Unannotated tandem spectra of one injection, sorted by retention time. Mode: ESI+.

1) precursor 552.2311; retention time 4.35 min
|Ion m/z|Relative|
|---|---|
|177.0429|4|
|190.9526|4|
|269.1053|9|
|395.2245|25|
|396.2216|5|
|413.1941|5|
|413.2354|34|
|414.2452|8|
|431.2430|13|
|493.1941|24|
|494.2052|7|
|511.2019|24|
|512.2118|14|
|513.2150|4|
|529.2148|100|
|530.2168|24|
|531.2235|6|
|552.2292|5|

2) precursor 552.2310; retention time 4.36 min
|Ion m/z|Relative|
|---|---|
|154.9326|5|
|177.0551|4|
|357.2839|5|
|395.2264|20|
|396.2280|6|
|413.2384|65|
|414.2422|13|
|431.2523|25|
|432.2548|14|
|449.2665|7|
|493.1960|23|
|494.1889|5|
|511.2027|35|
|512.2086|9|
|529.1597|11|
|529.2154|100|
|530.2211|41|
|531.2263|5|

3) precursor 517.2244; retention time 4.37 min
|Ion m/z|Relative|
|---|---|
|140.0749|5|
|142.9383|100|
|158.1037|5|
|160.9331|4|
|162.1139|6|
|163.1090|5|
|167.1044|4|
|295.2391|5|
|333.1289|4|
|357.2820|6|
|382.3330|4|
|399.3300|5|
|401.1008|6|
|436.2633|4|
|455.1603|5|
|476.5192|5|
|514.4106|6|
|517.2248|65|

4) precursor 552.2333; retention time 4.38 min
|Ion m/z|Relative|
|---|---|
|175.1454|5|
|176.1556|4|
|395.2277|23|
|396.2343|6|
|413.2373|38|
|414.2402|10|
|431.2470|21|
|432.2542|7|
|449.2605|4|
|493.1899|16|
|494.1979|10|
|511.2009|29|
|512.2092|7|
|513.2072|4|
|529.2159|100|
|530.2215|22|
|531.2141|9|
|547.2268|6|

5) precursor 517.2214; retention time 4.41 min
|Ion m/z|Relative|
|---|---|
|115.0540|6|
|142.9394|100|
|144.9345|12|
|146.0564|7|
|153.0920|6|
|160.9499|12|
|162.1056|8|
|175.1451|7|
|177.0527|6|
|188.0728|7|
|217.0878|6|
|221.1545|7|
|256.9894|9|
|397.2792|10|
|437.2595|10|
|457.2034|10|
|514.3985|14|
|517.2243|74|

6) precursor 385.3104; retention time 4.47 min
|Ion m/z|Relative|
|---|---|
|109.1051|9|
|111.1234|14|
|121.0999|9|
|123.1182|8|
|129.1011|15|
|145.1011|12|
|217.1968|13|
|227.1786|13|
|239.1831|19|
|285.1392|9|
|297.1408|9|
|339.1488|12|
|341.2058|9|
|366.1248|9|
|367.2964|9|
|378.7146|10|
|383.2701|11|
|385.3100|100|

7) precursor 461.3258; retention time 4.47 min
|Ion m/z|Relative|
|---|---|
|147.0323|9|
|185.1312|6|
|258.9709|7|
|278.1730|7|
|286.1598|7|
|293.1379|8|
|321.2539|6|
|325.1707|7|
|386.3327|9|
|397.1971|8|
|409.2991|9|
|415.2634|7|
|424.9670|6|
|429.0020|7|
|447.3237|6|
|459.2427|8|
|459.2790|7|
|461.3307|100|

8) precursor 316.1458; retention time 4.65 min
|Ion m/z|Relative|
|---|---|
|124.0731|9|
|134.0277|4|
|149.0609|33|
|166.0846|6|
|180.1008|100|
|181.1041|14|
|196.0437|4|
|204.0383|6|
|214.0798|3|
|222.0420|10|
|240.0527|14|
|242.0598|4|
|251.1574|3|
|254.0707|4|
|258.0658|21|
|263.0767|4|
|303.1718|37|
|316.1502|6|

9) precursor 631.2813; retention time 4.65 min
|Ion m/z|Relative|
|---|---|
|180.1015|17|
|204.0357|8|
|222.0448|25|
|224.0637|11|
|240.0576|19|
|242.0765|8|
|303.1726|19|
|329.1222|10|
|345.1493|13|
|347.1270|48|
|348.1283|9|
|359.1285|13|
|365.1370|57|
|401.1456|7|
|506.1990|8|
|508.2146|16|
|629.2708|14|
|631.2821|100|

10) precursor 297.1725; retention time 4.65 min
|Ion m/z|Relative|
|---|---|
|110.0607|11|
|120.0826|9|
|124.0759|14|
|125.0832|19|
|126.0910|50|
|131.0735|26|
|132.0825|8|
|136.0737|6|
|154.0769|62|
|164.0735|20|
|166.0869|100|
|167.0881|11|
|172.0885|7|
|179.0967|11|
|180.1030|56|
|235.1325|35|
|271.1481|14|
|291.1729|12|

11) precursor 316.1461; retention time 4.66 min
|Ion m/z|Relative|
|---|---|
|124.0762|10|
|138.0930|6|
|149.0624|7|
|166.0866|9|
|178.0555|6|
|180.1025|100|
|181.1052|12|
|196.0641|6|
|204.0329|5|
|222.0463|14|
|224.0576|4|
|240.0540|29|
|241.0598|4|
|242.0672|9|
|258.0641|8|
|303.1721|46|
|304.1777|4|
|316.1430|10|

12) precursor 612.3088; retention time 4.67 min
|Ion m/z|Relative|
|---|---|
|146.0580|8|
|180.1030|42|
|190.0853|7|
|202.0852|64|
|203.0878|8|
|281.1653|7|
|303.1719|43|
|304.1774|7|
|311.1391|6|
|313.1537|100|
|314.1557|12|
|325.1545|52|
|347.1275|11|
|365.1402|14|
|367.1651|7|
|468.2520|8|
|490.2306|9|
|593.3342|6|

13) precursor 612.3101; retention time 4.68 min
|Ion m/z|Relative|
|---|---|
|146.0583|7|
|180.1026|38|
|190.0852|6|
|202.0838|59|
|303.1722|37|
|304.1731|7|
|313.1529|100|
|314.1555|10|
|325.1534|48|
|326.1579|10|
|343.1664|9|
|347.1312|8|
|365.1393|12|
|367.1636|5|
|468.2524|7|
|490.2321|10|
|508.2142|6|
|593.3340|7|

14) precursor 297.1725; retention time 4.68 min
|Ion m/z|Relative|
|---|---|
|110.0629|4|
|120.0807|7|
|124.0745|14|
|125.0831|29|
|126.0911|41|
|127.0952|4|
|131.0728|30|
|154.0760|35|
|164.0701|9|
|166.0869|100|
|167.0895|9|
|179.0941|8|
|180.1028|73|
|181.1055|10|
|225.1400|5|
|235.1317|26|
|271.1432|13|
|291.1743|7|

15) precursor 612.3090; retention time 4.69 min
|Ion m/z|Relative|
|---|---|
|146.0589|12|
|180.1030|28|
|190.0836|6|
|202.0857|54|
|222.0452|5|
|281.1637|5|
|303.1724|32|
|304.1749|7|
|311.1395|4|
|313.1539|100|
|314.1587|17|
|323.1359|4|
|325.1547|42|
|326.1568|4|
|343.1700|7|
|347.1295|7|
|365.1383|10|
|490.2360|11|

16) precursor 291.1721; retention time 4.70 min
|Ion m/z|Relative|
|---|---|
|82.0746|12|
|87.0092|16|
|94.0643|16|
|113.1364|12|
|121.1061|16|
|122.0855|12|
|166.0877|100|
|168.0159|13|
|170.9639|14|
|175.0200|15|
|184.2098|14|
|186.1432|13|
|219.1331|15|
|242.2504|38|
|243.1982|14|
|244.2570|12|
|255.1595|18|
|289.1467|14|

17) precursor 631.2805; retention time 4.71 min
|Ion m/z|Relative|
|---|---|
|180.1026|17|
|222.0420|8|
|236.0648|7|
|240.0578|11|
|329.1165|20|
|347.1312|46|
|359.1338|9|
|365.1403|28|
|382.1505|8|
|383.1323|9|
|388.1701|7|
|399.1255|11|
|400.1214|10|
|401.1402|8|
|506.1916|7|
|507.2004|7|
|508.2092|18|
|631.2816|100|

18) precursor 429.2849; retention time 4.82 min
|Ion m/z|Relative|
|---|---|
|107.0771|6|
|131.0825|7|
|145.0434|7|
|153.0574|7|
|196.0565|6|
|197.1220|7|
|241.1088|7|
|241.1806|6|
|268.0841|9|
|281.9544|6|
|298.8438|8|
|353.1731|7|
|403.4967|6|
|411.2844|10|
|413.2986|26|
|414.3033|9|
|427.2428|9|
|429.2817|100|

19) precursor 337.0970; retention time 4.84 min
|Ion m/z|Relative|
|---|---|
|81.0682|49|
|124.0745|67|
|144.0729|39|
|180.1009|100|
|191.1308|42|
|200.0971|36|
|206.0432|36|
|223.1444|51|
|230.0125|49|
|277.1304|36|
|278.1691|60|
|299.8756|43|
|301.1755|42|
|303.1768|61|
|303.3033|39|
|316.1448|79|
|317.1306|40|
|320.6955|61|

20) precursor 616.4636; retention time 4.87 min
|Ion m/z|Relative|
|---|---|
|202.0859|70|
|245.9410|62|
|246.9216|65|
|247.9322|36|
|269.9417|41|
|285.9492|38|
|313.1569|89|
|325.1522|100|
|393.9660|56|
|413.2388|72|
|414.2368|58|
|415.3024|35|
|493.1421|33|
|495.2006|61|
|512.2001|41|
|513.2250|36|
|529.2062|54|
|616.4692|100|

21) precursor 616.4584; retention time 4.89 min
|Ion m/z|Relative|
|---|---|
|145.1004|41|
|175.1339|44|
|195.9593|41|
|246.9206|44|
|267.9446|71|
|269.9326|69|
|287.9549|57|
|289.9374|58|
|290.9308|42|
|313.1493|100|
|413.2373|75|
|413.9831|69|
|415.9805|54|
|446.3640|35|
|511.2095|59|
|540.0045|44|
|601.8035|35|
|616.4567|62|

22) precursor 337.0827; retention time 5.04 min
|Ion m/z|Relative|
|---|---|
|121.0323|55|
|125.0840|48|
|136.9232|33|
|162.0573|39|
|178.9369|28|
|180.1014|100|
|207.0904|37|
|207.9457|37|
|209.0896|36|
|221.1128|37|
|240.0482|27|
|266.9073|31|
|303.1678|97|
|313.1443|31|
|313.2055|33|
|319.1620|37|
|324.0746|43|
|330.1920|30|

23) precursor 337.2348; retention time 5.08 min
|Ion m/z|Relative|
|---|---|
|171.9974|28|
|180.1051|54|
|201.0162|40|
|207.1007|31|
|211.0417|28|
|224.0929|37|
|240.2372|40|
|255.0510|26|
|258.1193|35|
|303.1703|55|
|304.1805|40|
|306.8938|28|
|322.1605|31|
|323.0293|27|
|324.1360|60|
|327.1156|31|
|328.9183|29|
|337.2340|100|

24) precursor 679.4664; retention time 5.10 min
|Ion m/z|Relative|
|---|---|
|101.0594|9|
|112.0803|11|
|224.9941|8|
|228.1794|8|
|239.0209|9|
|292.9914|8|
|295.2506|9|
|299.2411|8|
|339.2372|9|
|348.1030|9|
|370.1216|8|
|377.2662|8|
|459.2658|9|
|477.7459|9|
|525.9830|9|
|553.3156|8|
|677.4886|9|
|679.4687|100|

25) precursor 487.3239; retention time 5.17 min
|Ion m/z|Relative|
|---|---|
|81.0681|11|
|136.0065|10|
|141.9720|9|
|162.1144|70|
|163.1167|14|
|217.1940|12|
|263.1520|9|
|302.9357|9|
|324.1520|10|
|337.0089|11|
|344.1782|9|
|359.1252|10|
|426.1903|12|
|448.5147|9|
|453.1122|11|
|453.1968|13|
|485.2835|11|
|487.3236|100|

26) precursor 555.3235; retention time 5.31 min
|Ion m/z|Relative|
|---|---|
|89.0426|47|
|118.0843|47|
|119.0853|77|
|122.0266|63|
|133.1063|49|
|177.0581|74|
|209.0789|54|
|225.1593|49|
|273.1852|49|
|307.1673|49|
|333.2098|100|
|377.1486|47|
|430.1498|51|
|431.9216|49|
|442.7632|49|
|454.2983|49|
|523.3406|47|
|553.2914|91|

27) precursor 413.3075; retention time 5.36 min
|Ion m/z|Relative|
|---|---|
|107.0913|19|
|109.1034|15|
|113.0615|37|
|133.0380|18|
|133.0654|89|
|159.1138|19|
|160.1207|13|
|171.1195|18|
|199.1487|21|
|239.1861|14|
|273.0653|13|
|281.1360|27|
|393.3476|15|
|395.2918|86|
|396.2981|35|
|397.3170|64|
|398.3152|16|
|413.3120|100|

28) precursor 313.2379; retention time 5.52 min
|Ion m/z|Relative|
|---|---|
|110.9978|4|
|126.0938|5|
|149.0605|17|
|157.0888|6|
|169.0558|7|
|169.1005|4|
|171.1132|4|
|173.0106|4|
|187.1142|4|
|237.1137|4|
|251.1261|9|
|263.0908|4|
|268.1448|6|
|296.2343|7|
|296.2983|3|
|311.2005|5|
|313.2332|100|

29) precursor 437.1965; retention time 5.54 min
|Ion m/z|Relative|
|---|---|
|107.0865|4|
|153.0206|4|
|165.0936|4|
|204.1766|4|
|212.0116|4|
|228.9842|4|
|268.2647|10|
|279.2467|7|
|298.8868|5|
|299.2608|100|
|300.2674|15|
|379.1475|4|
|421.0153|4|
|421.2911|4|
|421.3395|4|
|422.2669|12|
|435.2677|6|
|437.1982|44|

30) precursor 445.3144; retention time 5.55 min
|Ion m/z|Relative|
|---|---|
|131.0570|7|
|136.9557|6|
|156.0757|7|
|197.1369|7|
|208.9665|12|
|209.1076|8|
|231.1414|9|
|279.0991|8|
|281.2554|7|
|299.1322|7|
|331.9556|10|
|354.9229|9|
|361.8162|8|
|373.9867|8|
|404.9001|6|
|417.2325|7|
|443.3767|8|
|445.3151|100|

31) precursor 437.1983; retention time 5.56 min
|Ion m/z|Relative|
|---|---|
|85.0990|7|
|89.0637|7|
|139.0903|9|
|201.0161|7|
|217.1915|7|
|232.1330|7|
|268.7146|7|
|275.1745|8|
|299.2579|100|
|300.2596|19|
|339.1821|7|
|379.2255|9|
|383.3505|7|
|407.1711|7|
|408.2917|6|
|415.1730|7|
|422.2666|25|
|429.2218|7|

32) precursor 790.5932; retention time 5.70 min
|Ion m/z|Relative|
|---|---|
|117.0897|41|
|225.0570|38|
|306.0747|30|
|351.2301|35|
|360.9825|39|
|409.0588|31|
|412.8639|36|
|413.0839|32|
|426.2828|49|
|492.1437|55|
|574.7622|49|
|612.8552|46|
|633.7849|40|
|721.8209|36|
|738.0189|38|
|742.9932|38|
|787.4268|31|
|790.5925|100|

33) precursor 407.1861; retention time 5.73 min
|Ion m/z|Relative|
|---|---|
|74.9748|10|
|107.0685|10|
|139.0909|9|
|154.0733|10|
|164.9123|9|
|168.0648|9|
|248.8981|9|
|255.1284|13|
|334.3021|11|
|342.9628|11|
|347.2991|10|
|351.2674|9|
|356.1435|9|
|375.3829|9|
|391.3490|9|
|405.1936|9|
|405.2840|12|
|407.1842|100|

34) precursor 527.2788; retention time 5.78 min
|Ion m/z|Relative|
|---|---|
|142.0250|12|
|142.9387|100|
|144.9338|8|
|164.0410|6|
|173.0239|10|
|208.0254|7|
|237.0483|6|
|237.1088|7|
|296.2617|7|
|317.0730|8|
|320.1063|7|
|341.3073|21|
|342.3106|7|
|359.8825|6|
|421.2854|8|
|454.1978|7|
|472.7509|7|
|481.0583|8|

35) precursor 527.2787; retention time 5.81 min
|Ion m/z|Relative|
|---|---|
|90.9108|9|
|106.0505|15|
|142.0300|19|
|142.9389|100|
|144.9382|13|
|157.1008|10|
|161.1367|11|
|185.9742|9|
|217.9398|10|
|339.2966|15|
|341.3085|27|
|343.0138|10|
|415.1968|12|
|417.0572|10|
|425.1947|9|
|478.2254|10|
|508.3154|11|
|525.2832|14|

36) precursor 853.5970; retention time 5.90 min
|Ion m/z|Relative|
|---|---|
|205.0079|9|
|224.9949|6|
|325.9290|9|
|431.2333|6|
|438.2924|7|
|444.9449|9|
|508.7746|9|
|549.1530|7|
|633.0278|7|
|708.0236|6|
|721.4069|8|
|734.5534|7|
|751.1356|6|
|791.3535|11|
|806.0321|7|
|831.6919|7|
|850.7805|6|
|853.5909|100|

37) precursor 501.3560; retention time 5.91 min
|Ion m/z|Relative|
|---|---|
|113.1341|7|
|162.9187|5|
|165.0951|6|
|175.0298|8|
|181.0098|8|
|239.2438|6|
|243.1468|5|
|270.1169|5|
|289.1673|6|
|313.2726|8|
|373.2467|5|
|383.2266|7|
|391.0743|7|
|429.2753|8|
|448.3036|6|
|480.2844|6|
|497.2072|6|
|501.3579|100|

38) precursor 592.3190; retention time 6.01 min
|Ion m/z|Relative|
|---|---|
|124.0755|4|
|164.0718|7|
|180.1028|44|
|211.1243|4|
|242.1421|4|
|273.1641|4|
|299.1405|19|
|300.1465|5|
|301.1552|100|
|302.1596|23|
|303.1729|36|
|304.1722|7|
|343.1658|36|
|344.1725|10|
|464.2234|6|
|465.2290|4|
|466.2380|11|
|589.2980|4|

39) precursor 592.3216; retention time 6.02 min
|Ion m/z|Relative|
|---|---|
|164.0695|4|
|180.1008|40|
|181.1049|5|
|214.0497|5|
|214.1478|5|
|273.1626|4|
|274.1649|4|
|299.1414|15|
|300.1471|5|
|301.1563|100|
|302.1605|20|
|303.1727|37|
|304.1724|5|
|343.1685|44|
|344.1809|4|
|466.2333|11|
|589.3039|6|
|592.3286|16|

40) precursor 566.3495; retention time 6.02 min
|Ion m/z|Relative|
|---|---|
|125.1286|8|
|132.0537|8|
|135.1217|7|
|146.0608|58|
|174.0565|29|
|175.1410|9|
|177.0182|7|
|192.0666|100|
|193.0657|8|
|235.0412|9|
|239.0673|7|
|264.9885|8|
|286.2581|7|
|327.2748|10|
|357.2818|31|
|435.1797|7|
|529.3134|7|
|563.3043|7|

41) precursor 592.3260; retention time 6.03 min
|Ion m/z|Relative|
|---|---|
|179.0969|3|
|180.1021|31|
|181.1081|7|
|214.1463|3|
|273.1579|10|
|299.1413|11|
|300.1393|3|
|301.1563|100|
|302.1596|20|
|303.1715|30|
|304.1734|7|
|343.1663|30|
|344.1714|8|
|466.2348|11|
|467.2454|4|
|589.3531|4|
|590.3130|3|
|592.3277|16|

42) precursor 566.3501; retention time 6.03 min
|Ion m/z|Relative|
|---|---|
|142.9428|13|
|146.0608|94|
|149.1373|16|
|161.1337|14|
|174.0523|29|
|192.0671|100|
|242.2927|13|
|267.1135|12|
|357.2823|17|
|359.1648|10|
|364.8044|11|
|402.0654|9|
|407.1171|11|
|419.6732|10|
|438.2204|10|
|483.2335|9|
|500.8636|9|
|539.9288|9|

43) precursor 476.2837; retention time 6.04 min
|Ion m/z|Relative|
|---|---|
|162.1355|6|
|168.9569|7|
|247.1762|6|
|248.9363|6|
|274.0602|6|
|289.1454|7|
|299.1371|7|
|339.2932|11|
|375.1736|8|
|415.2265|19|
|419.9105|8|
|433.1947|9|
|433.2366|100|
|434.2398|20|
|434.9255|9|
|441.4512|7|
|447.2158|7|
|450.2076|7|

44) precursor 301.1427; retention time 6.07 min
|Ion m/z|Relative|
|---|---|
|106.0417|4|
|147.1184|5|
|150.1405|5|
|172.9601|4|
|211.0184|5|
|237.1417|4|
|242.2878|4|
|243.2934|4|
|245.0808|7|
|277.0922|4|
|278.0223|6|
|283.2804|4|
|289.1675|4|
|295.8651|6|
|297.0701|5|
|299.0874|5|
|299.1771|4|
|301.1455|100|

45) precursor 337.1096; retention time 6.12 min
|Ion m/z|Relative|
|---|---|
|110.0770|2|
|114.0394|4|
|121.0993|3|
|147.1102|3|
|161.0389|3|
|223.1551|3|
|238.0119|3|
|247.0498|4|
|247.0965|3|
|258.0556|2|
|278.0564|4|
|298.0612|3|
|301.1536|3|
|303.1131|3|
|317.1013|5|
|327.1100|4|
|330.8907|3|
|337.1075|100|

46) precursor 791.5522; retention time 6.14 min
|Ion m/z|Relative|
|---|---|
|184.0766|10|
|258.0566|3|
|274.1835|3|
|306.7738|5|
|334.7960|3|
|397.2432|5|
|415.2521|37|
|416.2078|4|
|416.2595|9|
|417.2592|6|
|433.2678|50|
|434.2148|4|
|434.2683|20|
|451.2197|4|
|451.2779|100|
|452.2805|25|
|540.6285|4|
|791.5547|69|

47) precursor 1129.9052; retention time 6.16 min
|Ion m/z|Relative|
|---|---|
|169.1232|9|
|203.1813|13|
|251.1911|11|
|259.2043|13|
|329.2107|11|
|341.2858|18|
|359.2958|100|
|360.3011|31|
|361.2999|12|
|592.3160|10|
|735.5846|15|
|735.6248|12|
|753.6122|64|
|754.6080|41|
|755.6020|13|
|857.6374|9|
|878.4493|10|
|1036.8612|9|

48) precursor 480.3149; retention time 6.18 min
|Ion m/z|Relative|
|---|---|
|85.1030|5|
|97.1010|5|
|115.1156|5|
|121.1025|6|
|162.1142|7|
|216.0692|8|
|228.9547|5|
|335.1983|5|
|339.2916|100|
|340.2895|8|
|370.1058|5|
|419.2394|11|
|419.2666|11|
|451.6775|5|
|462.2996|17|
|462.3295|8|
|463.3032|6|
|480.3147|57|

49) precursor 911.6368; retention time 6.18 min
|Ion m/z|Relative|
|---|---|
|159.1117|6|
|174.9101|6|
|184.0743|7|
|283.0322|5|
|318.0374|6|
|380.3183|5|
|421.3427|5|
|443.3810|8|
|454.3029|6|
|487.1999|6|
|495.6618|7|
|567.1368|7|
|572.9203|5|
|609.3373|5|
|863.0369|5|
|907.6744|10|
|908.6964|7|
|911.6351|100|

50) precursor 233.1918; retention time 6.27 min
|Ion m/z|Relative|
|---|---|
|147.0921|9|
|153.0762|5|
|158.9273|6|
|161.0945|5|
|167.0189|7|
|179.1269|6|
|186.9614|4|
|206.9666|5|
|209.9593|4|
|217.1606|11|
|230.0292|4|
|233.1926|100|

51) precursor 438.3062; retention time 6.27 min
|Ion m/z|Relative|
|---|---|
|81.0635|26|
|95.0851|20|
|97.0985|30|
|115.0818|29|
|135.1209|30|
|158.1182|25|
|161.1313|30|
|176.0338|34|
|204.1774|26|
|266.2875|100|
|267.2972|57|
|291.2301|24|
|299.2274|22|
|324.0302|25|
|381.1172|24|
|395.2562|32|
|405.7173|47|
|420.2727|32|

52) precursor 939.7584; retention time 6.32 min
|Ion m/z|Relative|
|---|---|
|321.2121|9|
|339.2230|46|
|340.2264|8|
|345.2402|20|
|357.2338|51|
|358.2363|10|
|375.2448|21|
|376.2481|3|
|639.4910|100|
|640.4938|36|
|641.4960|8|

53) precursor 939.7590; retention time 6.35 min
|Ion m/z|Relative|
|---|---|
|321.2120|7|
|339.2238|36|
|340.2271|7|
|345.2411|15|
|357.2339|50|
|358.2374|8|
|375.2444|21|
|376.2477|3|
|639.4915|100|
|640.4940|39|
|641.4988|8|

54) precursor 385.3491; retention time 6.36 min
|Ion m/z|Relative|
|---|---|
|111.1222|9|
|123.1245|16|
|135.1148|11|
|175.1463|20|
|203.1821|12|
|217.1988|11|
|255.2211|11|
|285.2713|10|
|303.1951|10|
|323.2607|20|
|339.2242|9|
|340.2269|9|
|357.2347|30|
|358.2474|10|
|359.2505|9|
|367.3377|100|
|368.3354|10|
|385.3520|97|

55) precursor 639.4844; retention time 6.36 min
|Ion m/z|Relative|
|---|---|
|301.1681|4|
|321.2140|11|
|335.1459|4|
|337.1053|4|
|338.0988|4|
|339.2222|88|
|340.2287|7|
|341.2321|4|
|357.2351|65|
|358.2430|9|
|359.2420|9|
|375.2418|21|
|376.2520|9|
|449.3120|5|
|561.2952|4|
|626.3358|4|
|637.3696|6|
|639.4924|100|

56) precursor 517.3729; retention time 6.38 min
|Ion m/z|Relative|
|---|---|
|80.9484|5|
|104.0966|4|
|153.0149|4|
|174.0131|4|
|184.0721|15|
|189.0329|5|
|371.6862|5|
|375.2400|6|
|388.6524|5|
|399.2729|6|
|415.2268|4|
|459.2533|4|
|460.0037|6|
|490.9828|4|
|491.8134|4|
|504.3461|4|
|515.3277|5|
|517.3743|100|

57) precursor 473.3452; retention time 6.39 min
|Ion m/z|Relative|
|---|---|
|85.0299|8|
|117.0924|15|
|131.0854|6|
|145.1036|6|
|147.1101|8|
|203.0269|9|
|313.2729|6|
|325.9364|7|
|339.2261|14|
|365.0938|7|
|368.9652|9|
|401.7816|6|
|431.2561|6|
|433.2411|13|
|459.3272|11|
|470.3344|9|
|471.3232|11|
|473.3455|100|

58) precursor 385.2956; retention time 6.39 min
|Ion m/z|Relative|
|---|---|
|107.0842|4|
|108.0907|4|
|136.0111|4|
|137.1323|5|
|148.0597|5|
|164.9294|6|
|194.0562|6|
|210.9998|5|
|213.1672|5|
|215.0165|5|
|253.2583|4|
|285.2637|5|
|291.2697|5|
|335.1201|4|
|339.2268|4|
|357.2370|8|
|367.3403|8|
|385.2950|100|

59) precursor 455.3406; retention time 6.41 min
|Ion m/z|Relative|
|---|---|
|115.0356|5|
|116.9973|4|
|148.0181|4|
|164.0852|4|
|166.8672|4|
|280.2640|4|
|282.2762|6|
|303.3262|5|
|313.2715|47|
|314.2763|20|
|380.1236|6|
|393.1482|4|
|393.2414|5|
|433.6528|5|
|436.2831|8|
|453.2984|5|
|453.3430|8|
|455.3359|100|

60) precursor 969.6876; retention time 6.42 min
|Ion m/z|Relative|
|---|---|
|139.1597|10|
|228.8539|8|
|229.2023|8|
|263.9427|8|
|379.1438|8|
|419.2702|10|
|451.9730|8|
|553.1883|7|
|564.1372|7|
|821.8379|7|
|833.0322|8|
|845.2390|8|
|927.4308|8|
|933.5486|8|
|965.6483|8|
|965.7279|9|
|966.7114|11|
|969.6810|100|

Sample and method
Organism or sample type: Homo sapiens
Instrument: impact
Sample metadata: material: feces; extract: ethanol-water (9:1); time: day 2; method: C18 reverse phase, ESI positive, Maxis Impact HD; clinical group: healthy
Data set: Malawi Legume Study
